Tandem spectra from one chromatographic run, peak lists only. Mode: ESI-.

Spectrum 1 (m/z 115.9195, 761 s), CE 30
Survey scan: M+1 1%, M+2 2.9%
89.013 2
99.925 25
115.920 100

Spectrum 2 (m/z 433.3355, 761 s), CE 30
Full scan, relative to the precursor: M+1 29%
115.920 24
136.081 23
244.976 22
266.852 20
283.046 22
331.268 100
373.315 38

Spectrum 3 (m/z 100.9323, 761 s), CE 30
99.925 46
100.932 100

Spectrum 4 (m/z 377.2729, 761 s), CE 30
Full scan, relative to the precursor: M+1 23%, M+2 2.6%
72.946 15
100.932 34
115.920 74
158.975 100
245.895 17
341.109 19
357.195 16

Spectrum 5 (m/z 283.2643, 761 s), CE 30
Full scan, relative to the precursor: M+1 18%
132.966 1
216.931 1
283.264 100

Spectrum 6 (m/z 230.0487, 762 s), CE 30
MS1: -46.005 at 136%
117.148 19
158.939 19
184.043 100
203.973 41

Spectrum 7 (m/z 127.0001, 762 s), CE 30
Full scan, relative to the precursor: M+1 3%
112.338 100

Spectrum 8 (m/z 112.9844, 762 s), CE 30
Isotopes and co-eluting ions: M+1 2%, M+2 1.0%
84.989 100
97.364 57

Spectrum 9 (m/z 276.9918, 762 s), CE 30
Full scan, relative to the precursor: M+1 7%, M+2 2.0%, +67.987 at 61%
112.984 57
127.000 100
141.016 12

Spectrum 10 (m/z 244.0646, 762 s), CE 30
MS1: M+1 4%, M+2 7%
100.932 30
115.920 69
116.927 2
158.975 28
166.032 13
184.043 100
217.900 7

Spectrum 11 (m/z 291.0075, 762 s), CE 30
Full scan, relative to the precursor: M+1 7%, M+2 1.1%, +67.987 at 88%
72.992 3
127.000 100
127.035 2
141.016 49

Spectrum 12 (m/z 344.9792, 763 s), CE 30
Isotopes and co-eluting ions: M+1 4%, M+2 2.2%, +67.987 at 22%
112.984 100
127.000 83
127.036 4
141.016 11
194.988 4
217.172 4

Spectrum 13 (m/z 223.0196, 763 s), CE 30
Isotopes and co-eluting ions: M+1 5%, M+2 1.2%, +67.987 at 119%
72.992 2
91.920 2
92.928 2
99.005 5
99.925 2
141.016 100
141.051 5
176.949 4
199.850 3
214.005 3

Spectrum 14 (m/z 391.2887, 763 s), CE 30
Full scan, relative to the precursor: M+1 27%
100.932 17
115.920 79
132.922 10
158.975 97
172.994 11
295.054 12
331.268 100

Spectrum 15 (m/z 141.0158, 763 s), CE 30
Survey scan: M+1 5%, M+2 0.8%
88.230 86
93.652 91
99.937 98
113.460 100
138.949 98

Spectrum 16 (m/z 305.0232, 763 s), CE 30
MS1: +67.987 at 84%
72.992 4
99.005 4
141.016 100
141.052 8
176.950 3

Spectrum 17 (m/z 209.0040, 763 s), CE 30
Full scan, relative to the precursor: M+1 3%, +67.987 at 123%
76.969 6
84.990 8
99.005 3
127.000 100
127.037 9
141.016 23
141.053 2
166.984 9
191.056 9

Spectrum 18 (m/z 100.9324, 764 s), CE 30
99.925 45
100.932 100
100.953 1

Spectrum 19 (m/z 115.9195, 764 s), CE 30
89.013 4
99.925 23
106.081 2
115.920 100

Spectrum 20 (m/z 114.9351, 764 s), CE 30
97.930 1
114.935 100

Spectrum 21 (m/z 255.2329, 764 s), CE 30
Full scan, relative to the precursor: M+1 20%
100.932 1
115.919 1
255.233 100

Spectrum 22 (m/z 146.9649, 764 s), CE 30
82.934 100

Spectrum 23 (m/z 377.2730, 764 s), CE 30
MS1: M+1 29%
74.046 74
77.076 66
130.950 82
294.905 100
311.845 71

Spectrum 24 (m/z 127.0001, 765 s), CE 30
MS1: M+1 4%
107.850 100
118.828 91

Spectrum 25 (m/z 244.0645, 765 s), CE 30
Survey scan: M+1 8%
100.932 48
115.920 100
116.928 6
132.923 2
158.975 34
166.032 5
184.043 39
185.911 2
217.900 9

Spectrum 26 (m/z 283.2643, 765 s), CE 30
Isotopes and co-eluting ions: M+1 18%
118.942 1
158.933 2
200.945 18
283.264 100

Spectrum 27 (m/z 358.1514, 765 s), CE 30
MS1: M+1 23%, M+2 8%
76.007 4
166.032 24
184.043 100
298.130 55
325.935 6

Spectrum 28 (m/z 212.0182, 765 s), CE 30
92.049 27
136.043 18
141.001 29
146.097 43
148.112 100
156.012 18

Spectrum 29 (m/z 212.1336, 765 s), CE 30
92.049 30
134.027 6
136.043 20
141.000 29
146.097 43
148.112 100
156.012 19

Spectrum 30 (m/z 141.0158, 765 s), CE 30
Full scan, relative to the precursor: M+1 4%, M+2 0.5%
71.443 92
71.655 85
72.739 93
75.007 78
78.147 83
87.271 100
110.593 81

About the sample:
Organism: Homo sapiens
Mass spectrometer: Thermo Q Exactive HF hybrid Orbitrap
Preparation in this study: Cells extracted with methanol/MTBE; reversed-phase CSH C18 UHPLC with Q Exactive HF Orbitrap, positive and negative ESI; MS-DIAL processing.
Genotype: HADHA mutant
Treatment: fatty acid supplementation
Material: iPSC-derived cardiomyocytes
Mass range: lowmz
Time: 6 days
Method: reversed phase C18, negative mode
Project: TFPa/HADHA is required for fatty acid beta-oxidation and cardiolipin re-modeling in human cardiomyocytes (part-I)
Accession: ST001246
